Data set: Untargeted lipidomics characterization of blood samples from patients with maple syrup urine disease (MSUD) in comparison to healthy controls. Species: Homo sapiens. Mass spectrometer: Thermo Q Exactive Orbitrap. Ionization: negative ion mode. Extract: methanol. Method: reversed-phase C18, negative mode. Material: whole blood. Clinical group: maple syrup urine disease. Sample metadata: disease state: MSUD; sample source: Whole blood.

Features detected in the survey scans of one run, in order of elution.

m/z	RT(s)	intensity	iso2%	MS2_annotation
367.358	193	1.3e6	-
854.590	193	1.2e6	23
1495.125	193	5.1e5	-
850.596	193	4.4e5	-
1475.083	193	3.9e5	-
789.613	195	2.0e7	13
792.576	195	1.7e7	-
826.596	195	2.4e6	23
752.523	195	1.8e6	15	PE 37:4, C42H76NO8P [M-H]-
481.426	195	2.0e5	-
818.592	196	7.4e7	13
748.528	196	4.9e7	-
722.513	196	4.9e7	13
772.528	196	5.3e6	-
698.513	196	3.5e6	-	C39H74NO7P [M-H]-
815.629	196	3.4e6	-
892.607	196	1.9e6	-
690.505	196	1.7e6	-	PE 32:0, C37H74NO8P [M-H]-
841.644	196	1.4e6	-
1393.856	196	1.4e6	-
1476.100	196	8.7e5	-
728.524	196	7.4e5	-	PE 35:2, C40H76NO8P [M-H]-
726.579	196	2.5e5	-
716.524	197	6.1e7	-	PE 34:1, C39H76NO8P [M-H]-
844.607	197	4.2e7	-	PC 36:2, C44H84NO8P [M+CH3COO]-
868.607	197	1.6e7	-	PC 38:4, C46H84NO8P [M+CH3COO]-
719.534	197	1.2e6	-
803.630	197	8.7e5	-
806.590	197	8.0e5	-
381.374	197	3.3e5	-
766.539	198	6.3e7	14
742.539	198	3.8e7	-
792.554	198	1.0e7	-	PE 40:5, C45H80NO8P [M-H]-
736.529	198	4.9e6	14
599.500	198	4.1e6	-
533.406	198	3.5e6	11
536.504	198	2.9e6	-
832.607	198	2.5e6	-
572.481	198	2.5e6	-
867.660	198	1.8e6	-
762.544	198	1.8e6	-	C44H78NO7P [M-H]-
894.622	198	1.1e6	-
473.385	198	8.2e5	-
582.510	198	7.4e5	-
848.543	198	3.3e5	-
695.547	198	3.0e5	-
774.544	200	2.3e7	-
700.529	200	1.9e7	-
1395.872	200	9.0e6	-
1369.856	200	4.8e6	35
730.539	200	2.7e6	-
1335.851	200	2.3e6	-
854.627	200	1.6e6	-
822.613	200	1.2e6	-
1310.838	200	7.9e5	-
896.637	200	6.6e5	-
800.559	200	3.9e5	-
878.627	200	3.3e5	-
593.373	200	3.3e5	-
858.622	200	3.0e5	-
750.544	201	1.2e8	15
846.623	201	2.2e7	16
843.660	201	1.1e7	-
817.644	201	6.4e6	-
1452.081	201	6.2e5	-
395.389	201	3.9e5	-
1478.103	201	3.7e5	-
813.540	201	2.3e5	-
776.560	202	3.2e7	-
744.555	202	3.0e7	12
869.675	202	2.9e7	-
595.542	202	2.6e7	-
726.545	202	1.0e7	-
794.570	202	7.4e6	-
764.560	202	3.4e6	11
1192.794	202	1.2e6	-
767.607	202	1.1e6	-
1383.872	202	9.6e5	-
1496.104	202	7.5e5	-
610.542	202	7.5e5	-
581.526	202	5.9e5	-
795.642	202	5.1e5	-
624.557	203	8.3e6	-
857.676	203	7.2e6	-
831.661	203	2.8e6	-
1048.759	203	1.7e6	-
806.628	203	1.6e6	-	C42H86NO7P [M+CH3COO]-
802.575	203	1.4e6	-
675.520	203	1.3e6	-
1074.773	203	9.9e5	-
771.574	203	9.2e5	-
1413.883	203	3.8e5	-
880.645	203	2.5e5	-
698.441	203	2.2e5	-
783.638	203	2.1e5	-
1100.788	203	1.9e5	-
778.575	205	6.5e7	18	C45H81NO7P-
1397.888	205	1.1e7	36
1337.866	205	2.9e6	33
651.521	205	2.9e6	-
1030.741	205	2.3e6	-
1423.904	205	8.0e5	-
1076.787	205	7.3e5	-
155.325	205	4.0e5	-
882.659	205	3.0e5	-
871.691	206	1.1e8	-
845.676	206	3.3e7	15
728.560	206	2.1e7	12
804.592	206	4.5e6	-
769.623	206	3.8e6	18
677.536	206	3.8e6	-
702.604	206	3.0e6	-
754.572	206	2.6e6	-	C43H82NO7P [M-H]-
626.573	206	2.0e6	-
797.653	206	2.0e6	-
676.589	206	1.7e6	-
848.647	206	8.6e5	-
1026.773	206	7.5e5	-
1411.904	206	4.8e5	-
743.608	206	4.2e5	-
1134.789	206	3.0e5	-
732.580	206	2.0e5	-
623.573	207	2.1e7	-
897.707	207	4.7e6	-
1194.809	207	1.6e6	-
609.558	207	9.6e5	-
547.422	207	8.0e5	-
847.645	207	7.9e5	-
953.694	207	6.4e5	-	C51H99N2NaO10P-
772.586	207	5.9e5	-
600.529	207	4.9e5	-
638.573	207	4.5e5	-
792.592	207	3.6e5	-
859.691	208	1.5e7	16	SM 42:1;O2, C47H95N2O6P [M+HCOO]-
652.589	208	5.5e6	-
653.537	208	4.4e6	-
885.707	208	3.3e6	-
806.606	208	3.2e6	30	C47H86NO7P [M-H]-
1032.756	208	2.0e6	-
1425.919	208	1.6e6	-
889.701	208	7.3e5	-
835.646	208	4.2e5	-
972.735	208	4.0e5	-
846.623	208	2.6e5	-
910.692	208	2.0e5	-
704.620	210	5.1e7	-
678.604	210	1.2e7	-
644.598	210	5.2e6	-
707.594	210	3.7e6	-
690.604	210	3.3e6	-
680.576	210	3.0e6	-
756.591	210	2.0e6	23
832.622	210	1.7e6	19
734.631	210	1.6e6	-
782.603	210	1.4e6	-	C45H86NO7P [M-H]-
703.553	210	1.2e6	-
618.583	210	1.1e6	-
664.589	210	7.1e5	-
654.562	210	5.3e5	-
936.706	210	4.4e5	-
728.627	210	2.2e5	-
874.824	210	2.2e5	-
873.707	211	1.1e8	17
899.722	211	7.4e6	-
651.605	211	2.7e6	-
799.668	211	2.3e6	16
849.663	211	2.0e6	41
666.604	211	1.7e6	-
876.680	211	1.2e6	-
955.710	211	1.1e6	20
725.650	211	6.6e5	-
722.631	211	5.3e5	-
912.706	211	3.8e5	-
917.734	211	2.0e5	-
902.698	211	1.9e5	-
825.685	211	1.9e5	-
692.620	212	5.5e6	-
739.589	212	4.2e5	18
719.640	212	2.8e5	-
605.446	212	2.2e5	-
706.636	213	8.7e7	-
680.620	213	1.9e7	13
682.591	213	7.8e6	40
646.614	213	7.8e6	-	C42H81NO3 [M-H]-
709.610	213	7.7e6	-
887.723	213	5.5e6	16
656.576	213	1.7e6	33
620.598	213	1.7e6	-
736.647	213	1.2e6	17
681.568	213	1.1e6	-
617.482	213	7.3e5	15
687.557	213	5.2e5	-
902.854	213	3.4e5	-
1449.977	213	3.3e5	-
930.885	213	2.4e5	-
776.677	213	1.8e5	-
732.652	214	4.2e6	-
810.639	214	8.7e5	25	C47H89NO7P-
784.623	214	7.7e5	-
914.721	214	6.4e5	-
